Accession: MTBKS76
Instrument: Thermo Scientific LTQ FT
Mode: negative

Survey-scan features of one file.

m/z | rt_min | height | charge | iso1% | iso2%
655.238 | 24.20 | 3.1e3 | 1 | 33 | -
752.329 | 24.20 | 1.5e3 | - | - | -
473.204 | 24.20 | 1.0e3 | - | - | -
478.155 | 24.20 | 9.9e2 | - | - | -
836.362 | 24.25 | 9.6e2 | - | - | -
509.225 | 24.29 | 8.7e3 | 1 | 21 | -
486.197 | 24.29 | 2.4e3 | - | - | -
577.213 | 24.29 | 1.6e3 | - | - | -
1111.543 | 24.29 | 9.7e2 | - | - | -
683.190 | 24.29 | 8.5e2 | - | - | -
463.219 | 24.29 | 7.4e2 | - | - | -
307.140 | 24.34 | 4.6e3 | - | - | -
660.163 | 24.34 | 7.7e2 | - | - | -
375.128 | 24.38 | 9.1e2 | - | - | -
925.338 | 24.43 | 1.8e3 | 1 | 41 | -
387.094 | 24.43 | 1.3e3 | - | - | -
530.899 | 24.43 | 1.1e3 | - | - | -
365.182 | 24.43 | 9.6e2 | - | - | -
571.215 | 24.43 | 9.1e2 | - | - | -
413.150 | 24.47 | 1.8e3 | - | - | -
651.192 | 24.47 | 1.7e3 | - | - | -
572.066 | 24.47 | 1.1e3 | - | - | -
1156.314 | 24.47 | 8.5e2 | - | - | -
479.065 | 24.47 | 8.4e2 | - | - | -
647.111 | 24.52 | 1.4e3 | - | - | -
340.104 | 24.52 | 1.3e3 | - | - | -
757.169 | 24.52 | 9.8e2 | - | - | -
774.255 | 24.52 | 9.4e2 | - | - | -
335.078 | 24.52 | 7.9e2 | - | - | -
471.149 | 24.56 | 9.5e3 | 1 | 21 | -
757.258 | 24.56 | 8.2e3 | 1 | 38 | 6
623.132 | 24.56 | 3.4e3 | 1 | 31 | 69
628.264 | 24.56 | 2.7e3 | - | - | -
539.137 | 24.56 | 2.4e3 | - | - | -
645.114 | 24.56 | 2.4e3 | - | - | -
241.108 | 24.56 | 2.3e3 | - | - | -
752.273 | 24.56 | 2.3e3 | 1 | 37 | -
533.120 | 24.56 | 1.6e3 | - | - | -
439.138 | 24.56 | 1.5e3 | - | - | -
1160.400 | 24.56 | 1.4e3 | - | - | -
461.120 | 24.56 | 1.1e3 | - | - | -
280.083 | 24.56 | 1.0e3 | - | - | -
825.247 | 24.56 | 9.7e2 | - | - | -
575.075 | 24.56 | 9.1e2 | - | - | -
355.104 | 24.60 | 5.4e3 | - | - | -
401.110 | 24.60 | 2.7e3 | - | - | -
343.104 | 24.60 | 1.1e3 | - | - | -
469.097 | 24.60 | 9.6e2 | - | - | -
1265.989 | 24.60 | 9.4e2 | - | - | -
484.895 | 24.60 | 8.4e2 | - | - | -
1180.378 | 24.60 | 7.8e2 | - | - | -
1240.396 | 24.65 | 4.2e3 | 1 | 47 | -
1320.447 | 24.65 | 2.0e3 | 1 | 51 | -
1254.388 | 24.65 | 1.1e3 | - | - | -
1158.394 | 24.69 | 6.3e3 | 1 | 67 | -
1155.310 | 24.69 | 1.6e3 | - | - | -
180.973 | 24.69 | 1.5e3 | - | - | -
461.167 | 24.69 | 1.2e3 | - | - | -
179.056 | 24.69 | 7.5e2 | - | - | -
419.122 | 24.73 | 2.0e3 | - | - | -
325.093 | 24.77 | 1.6e3 | - | - | -
515.074 | 24.77 | 9.0e2 | - | - | -
431.120 | 24.82 | 9.5e3 | 1 | 15 | -
605.085 | 24.82 | 3.9e3 | 1 | 26 | 54
453.102 | 24.82 | 3.4e3 | - | - | -
499.108 | 24.82 | 3.4e3 | - | - | -
734.226 | 24.82 | 2.1e3 | 1 | 34 | -
1210.386 | 24.82 | 2.0e3 | - | - | -
1320.660 | 24.82 | 1.3e3 | - | - | -
567.095 | 24.82 | 1.2e3 | - | - | -
421.091 | 24.82 | 1.1e3 | - | - | -
1165.992 | 24.82 | 8.5e2 | - | - | -
491.178 | 24.91 | 5.4e3 | 1 | 19 | -
539.236 | 24.91 | 1.4e3 | - | - | -
1178.526 | 24.91 | 1.1e3 | - | - | -
381.132 | 24.91 | 8.2e2 | - | - | -
1110.539 | 24.96 | 7.1e3 | 1 | 54 | -
607.152 | 24.96 | 8.9e2 | - | - | -
459.149 | 24.96 | 7.5e2 | - | - | -
421.164 | 24.96 | 7.4e2 | - | - | -
391.161 | 25.00 | 4.0e3 | 1 | 18 | -
499.180 | 25.00 | 2.5e3 | - | - | -
605.158 | 25.00 | 1.9e3 | - | - | -
734.298 | 25.00 | 1.2e3 | - | - | -
385.188 | 25.00 | 9.3e2 | - | - | -
1213.680 | 25.05 | 3.2e3 | - | - | -
743.292 | 25.05 | 2.2e3 | - | - | -
730.212 | 25.05 | 1.7e3 | - | - | -
223.452 | 25.05 | 9.1e2 | - | - | -
600.099 | 25.05 | 7.8e2 | - | - | -
507.140 | 25.05 | 7.6e2 | - | - | -
208.063 | 25.05 | 7.4e2 | - | - | -
741.225 | 25.09 | 9.1e2 | - | - | -
304.914 | 25.09 | 8.0e2 | - | - | -
551.147 | 25.13 | 4.9e3 | 1 | 24 | 57
445.170 | 25.13 | 4.8e3 | 1 | 23 | -
597.184 | 25.13 | 3.8e3 | 1 | 25 | -
371.099 | 25.13 | 2.7e3 | - | - | -
680.288 | 25.13 | 2.7e3 | - | - | -
513.158 | 25.13 | 1.5e3 | - | - | -
